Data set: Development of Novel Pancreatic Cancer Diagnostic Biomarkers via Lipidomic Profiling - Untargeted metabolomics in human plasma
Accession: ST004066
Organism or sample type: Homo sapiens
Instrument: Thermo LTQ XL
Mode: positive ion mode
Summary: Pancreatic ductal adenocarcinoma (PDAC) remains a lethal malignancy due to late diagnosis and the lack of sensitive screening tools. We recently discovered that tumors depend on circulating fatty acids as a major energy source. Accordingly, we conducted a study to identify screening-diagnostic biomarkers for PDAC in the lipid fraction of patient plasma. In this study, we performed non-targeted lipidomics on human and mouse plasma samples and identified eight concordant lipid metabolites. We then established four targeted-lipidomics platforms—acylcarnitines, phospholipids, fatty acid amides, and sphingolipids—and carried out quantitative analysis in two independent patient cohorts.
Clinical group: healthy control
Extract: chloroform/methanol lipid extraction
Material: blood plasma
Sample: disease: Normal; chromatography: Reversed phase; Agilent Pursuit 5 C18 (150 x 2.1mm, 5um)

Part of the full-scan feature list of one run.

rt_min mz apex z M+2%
6.68 199.168 9.2e4 - -
6.69 195.035 1.4e5 - -
6.69 185.092 1.1e5 - -
6.72 429.370 9.1e4 - -
6.73 379.352 1.1e6 1 -
6.73 808.581 1.9e5 - -
6.73 766.571 1.1e5 - -
6.84 784.581 1.1e6 1 -
6.84 792.585 4.0e5 - -
6.84 818.601 2.6e5 - -
6.86 810.596 5.0e5 1 -
6.87 369.349 2.0e6 1 -
6.88 742.570 1.3e6 1 -
6.88 452.480 5.6e5 - -
6.91 121.121 7.3e6 - -
6.91 61.064 3.1e6 - -
6.91 768.587 1.8e6 1 13
6.91 772.580 3.4e5 - -
6.91 426.355 5.5e5 - -
6.93 794.602 4.5e5 1 -
6.96 195.035 1.5e5 - -
6.96 209.050 2.5e5 - -
6.98 731.603 3.0e5 1 -
6.98 104.114 2.2e5 - -
7.03 834.597 1.7e5 1 -
7.08 760.582 9.2e5 1 11
7.19 810.596 6.1e5 1 -
7.22 812.602 8.7e4 - -
7.24 185.092 8.4e4 - -
7.32 786.596 8.9e5 1 12
7.48 258.278 1.3e6 1 -
7.48 185.092 2.7e5 - -
7.61 812.614 3.2e5 1 -
7.69 746.602 1.6e5 - -
7.70 480.511 1.1e6 1 -
7.73 391.282 1.4e5 - -
7.75 260.192 2.5e5 - -
7.79 157.083 2.0e5 - -
7.79 796.618 1.9e5 - -
7.89 759.633 5.3e5 1 -
